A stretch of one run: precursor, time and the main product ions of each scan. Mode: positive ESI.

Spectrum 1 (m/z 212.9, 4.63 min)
mass,Relative
134.5,51
148.0,41
166.9,48
174.0,42
175.0,38
180.5,39
181.0,54
181.1,42
181.4,48
183.0,40
183.4,85
185.0,38
185.1,48
185.5,38
187.0,43
188.0,40
190.6,39
191.9,45
201.0,42
205.0,42
212.9,56
213.0,100

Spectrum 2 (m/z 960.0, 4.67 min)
mass,Relative
170.1,6
229.3,6
409.7,5
724.1,11
748.0,55
752.3,62
759.5,41
790.1,19
803.7,27
812.6,21
819.1,36
826.6,35
835.6,19
846.6,44
860.6,22
863.1,36
863.6,28
872.6,76
896.1,22
902.6,24
958.0,26
960.0,100

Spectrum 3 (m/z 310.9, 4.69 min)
mass,Relative
141.6,33
191.9,37
233.9,40
245.9,46
250.2,40
252.9,38
261.4,36
263.9,46
264.9,40
271.9,36
272.9,40
276.9,87
277.4,42
277.5,40
286.9,35
287.0,40
290.9,79
291.9,39
294.9,100
299.9,34
302.1,41
308.9,40

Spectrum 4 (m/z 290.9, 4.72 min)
mass,Relative
158.9,60
183.2,48
206.9,57
220.0,46
220.9,78
228.4,47
237.9,54
240.1,46
259.1,58
260.9,54
265.9,66
266.0,45
266.9,62
270.4,57
270.6,72
271.1,63
271.9,100
272.4,54
272.9,48
282.2,64
289.3,55
291.0,48

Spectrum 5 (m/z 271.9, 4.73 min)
mass,Relative
172.4,39
176.9,43
184.0,59
214.9,59
215.4,45
229.7,47
231.9,38
232.9,50
235.4,42
240.9,46
248.0,40
248.9,38
250.9,43
253.9,36
260.7,38
260.9,100
262.9,40
269.9,41
269.9,41
270.0,39
270.4,57
272.3,88

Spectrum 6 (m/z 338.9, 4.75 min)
mass,Relative
100.2,55
230.9,64
242.9,58
246.4,69
254.9,100
256.2,77
267.5,74
277.9,81
280.9,69
284.9,57
286.7,82
289.9,68
290.4,61
290.9,68
291.4,57
295.9,60
296.9,57
300.9,56
302.9,68
308.9,58
311.9,55
323.9,73

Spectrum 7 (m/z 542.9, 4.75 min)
mass,Relative
330.5,39
350.9,38
389.9,55
395.8,41
412.0,37
426.8,43
428.8,48
432.9,45
445.9,47
446.9,40
464.4,41
464.9,42
476.1,50
480.5,43
482.9,58
486.9,54
489.5,41
493.2,51
496.8,39
498.5,100
501.0,49
507.5,66

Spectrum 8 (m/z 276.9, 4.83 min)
mass,Relative
171.0,12
177.9,12
180.9,16
198.9,37
199.0,11
206.9,12
212.9,21
216.9,43
228.9,12
235.0,100
236.0,18
237.0,14
241.4,14
244.9,13
254.0,16
255.4,14
258.0,31
259.0,12
260.4,11
260.9,13
272.0,12
275.2,11

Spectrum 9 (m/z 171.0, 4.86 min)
mass,Relative
107.0,35
109.0,29
111.8,24
116.9,44
128.0,38
130.0,29
130.0,98
130.0,47
132.0,27
134.0,26
134.9,100
136.9,38
137.0,36
143.0,41
148.0,28
150.6,20
152.0,24
153.0,33
153.0,31
154.5,22
164.0,25
171.0,30

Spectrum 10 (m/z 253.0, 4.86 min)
mass,Relative
170.6,17
194.9,15
198.9,25
199.0,14
199.5,13
201.9,31
216.9,26
217.0,16
217.9,16
218.9,15
220.4,15
221.9,15
230.0,17
230.9,14
232.9,19
234.9,100
236.0,14
237.0,13
240.9,13
247.9,14
250.9,14
253.0,36

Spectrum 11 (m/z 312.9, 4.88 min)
mass,Relative
214.9,29
232.9,41
234.9,24
239.9,57
240.4,31
247.9,24
248.9,22
248.9,24
253.0,28
258.9,31
263.1,30
263.9,33
269.9,30
270.9,30
273.9,28
276.9,48
280.6,27
290.9,46
294.9,100
295.9,22
299.9,30
299.9,29

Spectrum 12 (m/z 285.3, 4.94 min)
mass,Relative
153.0,39
178.7,37
206.9,52
206.9,38
212.5,43
221.9,42
235.0,37
242.6,39
244.9,66
249.9,48
251.4,38
251.9,46
253.4,38
256.1,50
259.1,38
260.9,46
261.9,38
263.0,46
264.9,42
269.9,100
270.9,47
285.3,45

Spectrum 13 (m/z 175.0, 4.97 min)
mass,Relative
97.0,23
97.1,24
107.0,36
115.2,24
116.0,23
117.0,32
125.0,29
135.0,24
139.0,65
141.0,27
143.0,24
145.0,26
146.5,21
147.0,22
148.0,22
153.0,31
155.0,26
157.0,52
159.0,22
162.0,25
173.0,32
175.0,100

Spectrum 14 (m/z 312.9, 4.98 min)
mass,Relative
237.9,30
252.9,30
253.1,33
258.9,37
263.9,36
264.6,30
264.9,44
269.9,40
274.4,29
276.9,63
277.0,32
277.4,29
281.5,37
281.6,28
286.9,28
291.5,29
292.9,31
294.9,31
294.9,87
296.9,42
300.4,39
312.9,100

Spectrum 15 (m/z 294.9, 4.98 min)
mass,Relative
94.8,26
185.9,31
214.9,100
223.0,30
229.0,27
232.9,49
239.8,25
242.4,32
247.0,27
250.9,27
251.9,27
256.4,35
257.5,37
259.0,27
260.9,27
261.4,26
269.9,29
270.9,27
272.7,33
277.9,33
293.2,26
294.9,28

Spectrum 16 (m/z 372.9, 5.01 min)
mass,Relative
193.4,27
214.9,25
218.3,21
276.4,29
290.9,27
296.9,24
300.4,21
302.0,20
304.9,23
308.9,22
313.4,23
322.9,23
329.9,28
330.5,22
331.4,24
332.9,20
336.9,23
352.9,23
354.9,100
359.9,41
371.2,21
372.9,36

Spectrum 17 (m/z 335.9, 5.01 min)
mass,Relative
141.0,45
191.9,44
224.4,39
258.9,57
258.9,41
259.9,45
275.4,38
276.9,36
277.9,37
281.1,48
281.2,49
281.9,50
287.2,45
288.9,50
294.9,100
295.6,53
295.9,44
299.9,62
311.1,40
312.9,72
313.9,41
318.9,47

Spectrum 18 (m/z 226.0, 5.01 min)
mass,Relative
103.9,27
106.0,29
121.0,30
132.0,33
139.0,27
142.0,28
144.0,31
155.9,29
157.0,55
167.0,27
171.1,26
185.0,100
186.0,53
191.9,35
198.7,34
200.5,35
201.9,36
202.0,43
203.0,40
208.0,71
212.9,27
224.0,31

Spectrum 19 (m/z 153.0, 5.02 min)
mass,Relative
100.0,16
100.0,12
100.3,16
101.3,25
108.5,79
116.9,64
117.9,52
125.0,56
128.0,62
134.9,100
153.0,60

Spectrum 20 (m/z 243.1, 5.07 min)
mass,Relative
155.9,57
162.6,61
180.6,46
182.6,54
183.1,56
189.6,59
194.4,50
198.1,57
200.9,59
203.9,58
210.0,52
212.9,61
213.9,53
221.9,49
225.4,49
230.4,65
230.9,48
231.9,64
232.0,48
239.9,100
240.9,55
243.1,96

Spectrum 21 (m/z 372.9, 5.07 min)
mass,Relative
102.4,42
170.4,43
262.4,51
272.9,35
291.4,37
309.9,46
313.0,40
313.9,38
318.9,39
325.9,40
325.9,47
330.4,49
332.9,44
338.4,38
351.1,39
351.4,50
351.9,54
354.9,100
355.9,92
368.9,54
371.2,82
372.9,67

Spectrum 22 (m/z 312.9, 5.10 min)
mass,Relative
166.7,34
176.9,27
179.5,32
192.7,27
201.4,28
214.9,27
246.9,26
248.9,26
250.4,33
260.9,43
261.9,29
263.4,29
272.9,30
276.9,77
281.9,29
287.9,29
290.9,30
291.4,27
292.6,27
294.9,100
295.0,26
312.9,56

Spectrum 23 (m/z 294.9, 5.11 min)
mass,Relative
125.0,33
158.9,30
174.9,35
214.9,100
216.9,29
227.1,39
230.9,35
232.9,70
235.3,32
242.9,35
243.9,29
247.9,33
251.1,30
252.9,31
258.0,32
258.9,29
261.4,37
261.9,33
262.9,37
271.4,29
276.9,31
281.9,42

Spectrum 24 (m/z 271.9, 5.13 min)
mass,Relative
134.9,40
153.0,41
196.9,39
214.9,100
225.0,36
226.9,43
228.6,44
229.0,48
232.9,34
235.0,36
236.9,35
245.9,42
248.5,38
248.9,43
249.0,41
250.9,39
252.9,38
257.9,38
261.0,44
267.6,37
269.9,37
270.3,45

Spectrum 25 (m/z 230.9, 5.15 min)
mass,Relative
121.9,58
147.9,49
153.0,54
154.0,46
166.1,50
172.9,55
175.0,44
175.1,61
182.9,57
183.4,47
186.6,54
193.1,51
198.5,50
200.9,100
201.0,46
202.9,46
205.9,47
209.0,44
221.9,56
226.9,50
228.9,46
229.1,53

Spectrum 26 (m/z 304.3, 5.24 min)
mass,Relative
198.9,25
213.2,27
222.4,25
228.1,26
237.9,34
241.0,27
242.9,61
245.9,26
251.9,24
251.9,33
252.0,30
255.9,49
256.9,25
263.6,25
263.9,25
267.3,30
271.6,35
280.4,24
290.9,27
291.4,25
302.2,29
304.3,100

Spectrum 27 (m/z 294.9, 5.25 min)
mass,Relative
109.1,38
136.3,34
159.0,32
176.5,39
179.4,34
192.9,36
212.9,36
214.9,71
226.9,31
230.0,34
235.1,31
248.9,35
250.9,36
251.9,38
254.4,43
261.9,41
261.9,59
269.9,100
270.1,38
270.4,34
278.9,34
281.9,35

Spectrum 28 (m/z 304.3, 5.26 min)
mass,Relative
121.0,12
122.5,15
212.2,10
232.9,12
237.4,15
245.9,12
252.9,11
256.9,11
259.9,11
263.9,13
264.0,17
264.4,11
264.9,15
270.9,14
276.6,13
280.9,12
281.9,11
282.9,12
286.4,13
291.4,14
300.9,15
304.3,100

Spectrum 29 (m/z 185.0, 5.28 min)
mass,Relative
99.0,50
107.0,55
116.0,100
117.0,50
125.0,95
125.5,67
126.0,75
132.5,50
134.0,92
134.5,60
137.0,48
143.0,58
143.4,64
144.0,55
153.0,58
154.1,51
155.0,76
160.7,51
162.6,64
176.0,50
180.0,61
185.0,88

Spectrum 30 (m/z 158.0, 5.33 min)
mass,Relative
98.0,27
107.0,20
107.6,12
116.0,42
116.5,37
116.9,22
116.9,34
117.0,30
121.9,29
124.9,37
125.0,27
125.0,40
125.2,12
126.0,31
134.0,100
134.1,30
134.9,14
135.0,17
143.0,29
153.0,26
153.0,29
158.0,20

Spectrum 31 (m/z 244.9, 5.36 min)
mass,Relative
137.9,49
139.0,61
156.6,46
180.1,44
184.6,44
192.9,45
194.9,53
195.4,57
198.6,51
201.0,47
201.4,42
202.4,56
203.1,45
203.9,51
204.7,56
205.9,44
214.9,45
217.9,44
221.9,100
222.4,42
230.9,44
231.9,44

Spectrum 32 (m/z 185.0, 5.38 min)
mass,Relative
97.0,43
98.0,50
100.0,51
107.5,53
116.0,100
119.0,45
125.0,50
126.0,41
127.9,50
134.0,93
142.0,39
143.0,49
144.0,94
145.0,48
147.6,53
152.7,48
157.0,40
163.9,53
167.0,50
173.0,40
175.0,47
185.0,83

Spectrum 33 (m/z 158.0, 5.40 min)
mass,Relative
97.0,21
98.0,20
107.0,100
108.0,20
116.8,22
116.9,26
117.0,51
117.8,17
120.9,17
125.0,42
126.0,18
127.5,24
133.9,22
134.0,43
134.3,20
134.5,23
135.0,21
140.9,18
143.0,64
143.5,19
146.0,21
158.0,33

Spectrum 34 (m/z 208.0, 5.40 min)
mass,Relative
134.9,37
139.0,35
139.0,44
140.3,42
149.1,37
154.0,41
157.0,37
166.4,34
167.0,54
168.0,33
169.0,36
171.0,45
171.5,34
173.5,37
176.0,36
176.0,44
177.6,44
185.0,100
189.0,42
190.9,35
193.0,35
194.9,40

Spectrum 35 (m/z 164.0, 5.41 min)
mass,Relative
107.0,56
110.0,43
116.0,72
116.5,67
122.4,6
125.0,59
125.5,78
126.0,40
134.0,100
142.0,67
144.0,39
144.3,18
155.0,72
164.0,59

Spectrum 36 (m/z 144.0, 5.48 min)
mass,Relative
104.0,30
116.0,55
122.0,100
122.0,42
122.8,20
124.0,27
127.9,48
132.0,32
134.0,57
144.0,63

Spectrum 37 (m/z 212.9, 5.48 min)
mass,Relative
117.0,34
134.0,45
146.9,37
147.0,37
151.1,36
164.9,37
165.0,40
166.9,39
173.9,47
175.0,35
177.0,40
183.0,37
191.9,40
195.0,35
197.8,40
198.0,36
198.5,52
200.9,100
201.0,42
202.0,90
212.9,75
213.1,34

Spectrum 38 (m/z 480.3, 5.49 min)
mass,Relative
164.6,25
281.0,20
321.8,27
326.4,20
335.9,27
339.2,29
339.3,53
342.3,21
361.0,22
374.9,19
379.9,23
381.8,19
402.9,19
405.8,22
412.9,20
413.6,23
421.3,24
425.3,20
428.2,19
431.3,28
440.9,20
480.3,100

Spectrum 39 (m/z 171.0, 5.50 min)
mass,Relative
111.0,36
116.9,31
118.9,30
119.7,38
124.6,25
128.0,38
130.0,100
131.0,57
134.9,31
135.6,40
137.0,43
139.0,43
143.0,36
147.0,26
149.5,30
153.0,34
154.1,30
155.0,26
156.0,31
157.5,35
159.5,27
171.1,35

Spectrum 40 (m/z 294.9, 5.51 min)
mass,Relative
111.1,39
158.9,31
159.0,33
164.9,32
176.9,36
194.0,30
214.9,100
222.9,30
232.9,38
239.9,29
240.9,34
248.9,30
248.9,30
252.5,31
260.9,30
260.9,31
261.9,39
263.1,30
269.9,33
278.9,34
280.9,28
283.5,41

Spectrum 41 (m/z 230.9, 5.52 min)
mass,Relative
119.9,43
158.9,62
180.6,54
182.8,40
182.9,45
183.4,46
186.0,41
195.6,59
198.9,39
199.4,48
200.9,48
201.9,60
202.9,45
208.4,40
209.4,44
210.9,53
211.9,44
213.0,47
213.9,44
213.9,54
214.9,100
228.9,47

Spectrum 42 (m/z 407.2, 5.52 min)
mass,Relative
154.9,47
234.4,69
241.9,61
273.3,59
287.9,51
314.9,56
326.9,57
332.9,51
339.2,58
341.5,60
343.3,53
350.8,49
357.8,100
360.4,54
363.6,54
364.9,54
367.4,49
367.9,48
382.9,49
383.2,52
405.5,59
407.2,51

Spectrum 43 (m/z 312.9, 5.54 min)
mass,Relative
166.4,20
230.9,16
232.9,16
236.9,19
250.9,18
258.9,16
259.4,17
267.2,16
274.9,15
276.9,100
277.9,19
283.4,17
286.9,18
289.9,18
290.9,19
291.4,16
291.9,19
294.4,16
294.9,27
295.9,15
304.9,15
312.9,16

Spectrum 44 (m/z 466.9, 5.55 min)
mass,Relative
109.1,49
122.7,48
212.9,47
300.9,68
342.4,56
348.9,45
360.4,59
360.9,64
365.1,55
369.4,64
378.9,48
386.5,48
393.2,56
394.8,52
397.8,52
420.2,46
423.5,46
426.8,48
428.8,100
431.8,70
435.5,53
459.5,59

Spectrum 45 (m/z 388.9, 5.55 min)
mass,Relative
260.9,40
264.9,42
267.8,43
275.4,41
282.9,54
297.3,46
310.9,46
311.9,45
316.1,50
319.4,40
328.8,46
330.4,45
332.9,43
336.9,53
339.9,43
346.9,100
350.9,50
353.5,51
364.9,94
366.9,48
380.9,50
384.9,40

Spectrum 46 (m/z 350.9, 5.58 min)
mass,Relative
203.9,57
241.4,57
249.4,57
272.9,48
289.2,55
293.9,51
300.4,90
310.6,51
311.6,48
312.6,74
319.9,57
320.9,100
320.9,54
329.0,60
329.9,56
330.4,54
331.9,61
333.6,52
335.0,54
335.4,49
337.9,62
338.0,70

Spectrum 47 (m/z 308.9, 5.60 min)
mass,Relative
95.1,30
129.1,37
222.9,25
245.9,35
248.9,30
250.9,35
257.4,51
264.9,60
265.1,36
272.9,30
278.6,33
280.1,43
281.6,32
281.9,31
282.1,35
285.9,39
286.9,28
294.9,25
299.9,41
300.9,28
304.9,35
309.1,100

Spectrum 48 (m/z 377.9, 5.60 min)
mass,Relative
130.0,46
283.9,45
308.9,91
310.9,48
316.9,57
317.2,44
318.9,42
320.9,94
327.9,65
329.9,48
332.9,46
333.9,48
334.9,47
335.2,43
336.9,100
347.9,45
350.9,46
352.9,47
354.4,49
361.9,60
362.8,47
364.4,47

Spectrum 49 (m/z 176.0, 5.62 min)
mass,Relative
100.8,52
107.0,77
117.0,52
123.3,39
125.0,67
130.0,64
133.9,64
136.0,53
136.9,49
139.0,58
142.1,47
146.0,64
152.0,48
152.1,57
152.9,84
157.0,73
158.0,100
158.0,61
163.0,52
171.0,52
173.0,58
174.0,61

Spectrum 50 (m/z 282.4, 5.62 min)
mass,Relative
133.1,63
185.4,54
186.9,61
194.9,53
204.9,49
206.9,54
224.9,62
234.9,55
235.9,49
240.2,52
240.4,66
242.9,59
252.9,50
255.9,58
260.1,57
260.6,57
261.4,53
262.3,60
264.9,52
265.2,85
269.9,100
272.9,68

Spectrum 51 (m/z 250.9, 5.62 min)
mass,Relative
142.0,22
177.9,20
182.9,18
185.9,18
191.8,23
191.9,19
198.6,19
198.9,22
200.9,22
210.9,18
216.9,29
217.0,18
217.9,19
218.0,20
220.9,18
221.9,19
227.4,22
234.7,20
235.0,100
235.9,21
239.9,18
248.9,18

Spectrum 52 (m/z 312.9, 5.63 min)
mass,Relative
140.9,29
211.9,34
228.1,33
231.9,29
232.9,29
246.1,28
258.9,32
274.9,30
276.9,100
280.4,31
280.6,33
286.5,41
290.9,35
293.1,33
294.9,95
295.9,33
296.4,38
296.9,52
298.7,38
299.9,30
312.9,42
313.0,32

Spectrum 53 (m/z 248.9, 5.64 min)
mass,Relative
137.9,39
161.9,39
164.9,100
174.9,55
178.1,52
185.4,64
192.0,42
193.6,59
194.9,45
212.1,40
212.9,49
214.9,50
219.1,44
221.2,67
226.9,46
228.9,47
230.9,40
231.4,57
234.9,37
241.9,38
247.1,42
248.9,39

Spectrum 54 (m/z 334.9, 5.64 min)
mass,Relative
160.0,46
203.9,48
214.9,42
222.2,44
258.9,47
258.9,56
259.6,50
261.9,44
274.4,44
275.9,50
276.9,43
283.6,43
285.0,43
290.4,43
294.9,75
300.9,46
301.5,44
308.9,53
311.4,50
313.9,43
317.2,42
317.9,100

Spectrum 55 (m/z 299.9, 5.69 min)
mass,Relative
160.2,25
176.9,26
180.9,26
194.9,30
212.9,100
213.9,34
216.9,36
230.9,56
231.9,50
233.2,31
233.9,37
240.9,32
246.9,30
257.2,49
260.9,35
262.4,45
266.9,33
269.9,39
276.9,30
281.4,29
282.0,32
297.9,28

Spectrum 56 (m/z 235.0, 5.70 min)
mass,Relative
116.9,29
132.9,26
151.1,24
164.9,30
175.0,31
180.9,28
186.9,25
189.0,25
198.9,27
200.9,27
208.9,34
212.5,36
213.0,27
214.4,36
216.9,61
219.0,32
221.9,33
230.9,28
232.0,27
232.9,30
235.0,100
235.1,27

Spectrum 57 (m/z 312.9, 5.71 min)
mass,Relative
138.4,25
243.9,27
246.9,30
247.9,27
249.9,33
251.9,32
256.1,28
258.9,33
260.9,31
262.9,29
265.9,33
276.9,81
281.9,37
286.9,28
290.9,34
291.9,37
293.1,30
294.9,100
302.4,29
311.1,27
312.9,34
313.2,27

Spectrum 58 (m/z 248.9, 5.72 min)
mass,Relative
100.2,39
117.0,41
167.9,41
174.4,60
182.9,44
184.4,62
185.9,56
190.9,45
194.4,57
200.9,55
202.4,44
202.9,43
209.0,44
212.9,100
214.9,44
225.2,42
225.9,39
227.9,54
235.0,52
243.0,57
245.9,44
249.2,41

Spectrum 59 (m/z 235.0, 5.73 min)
mass,Relative
166.9,25
173.9,25
176.9,26
185.9,24
189.0,30
192.1,24
192.9,37
194.4,33
197.0,29
199.9,27
200.9,36
200.9,26
212.9,27
213.9,30
218.9,34
220.4,29
232.0,26
232.9,26
233.1,27
234.7,35
235.0,100
235.1,30

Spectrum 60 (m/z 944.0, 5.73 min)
mass,Relative
136.0,4
566.8,31
703.2,38
732.3,38
744.6,26
796.6,24
817.2,18
826.8,35
835.7,31
841.6,18
852.6,27
863.7,32
865.4,21
871.1,22
935.6,5
944.0,100

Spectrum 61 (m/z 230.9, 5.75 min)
mass,Relative
157.0,46
158.5,61
169.9,44
171.0,38
174.9,41
176.9,44
177.6,44
179.0,39
181.4,51
185.9,39
186.6,100
187.0,49
189.9,40
194.9,37
206.8,38
208.4,38
208.9,47
210.6,37
214.9,45
223.9,39
225.6,38
231.1,44

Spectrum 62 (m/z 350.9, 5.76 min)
mass,Relative
129.7,50
142.9,54
243.2,50
249.0,54
255.0,64
264.9,58
265.4,57
276.9,58
284.9,57
291.8,52
292.9,61
299.2,59
299.9,88
300.9,69
303.4,63
310.4,54
319.4,59
320.9,100
335.1,66
336.9,61
339.9,54
348.1,68

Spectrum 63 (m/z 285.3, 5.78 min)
mass,Relative
100.8,42
155.0,51
180.0,49
198.9,36
215.9,49
225.2,39
235.0,53
239.9,40
240.9,36
242.9,41
244.9,66
253.4,34
260.3,48
260.9,100
262.4,42
265.9,37
268.8,34
268.9,43
269.6,37
270.4,97
272.9,37
285.3,43

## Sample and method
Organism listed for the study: Montastraea annularis
MS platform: maXis
Method: maXis
Title: M annularis microbial community isolates
Keywords: proteomics
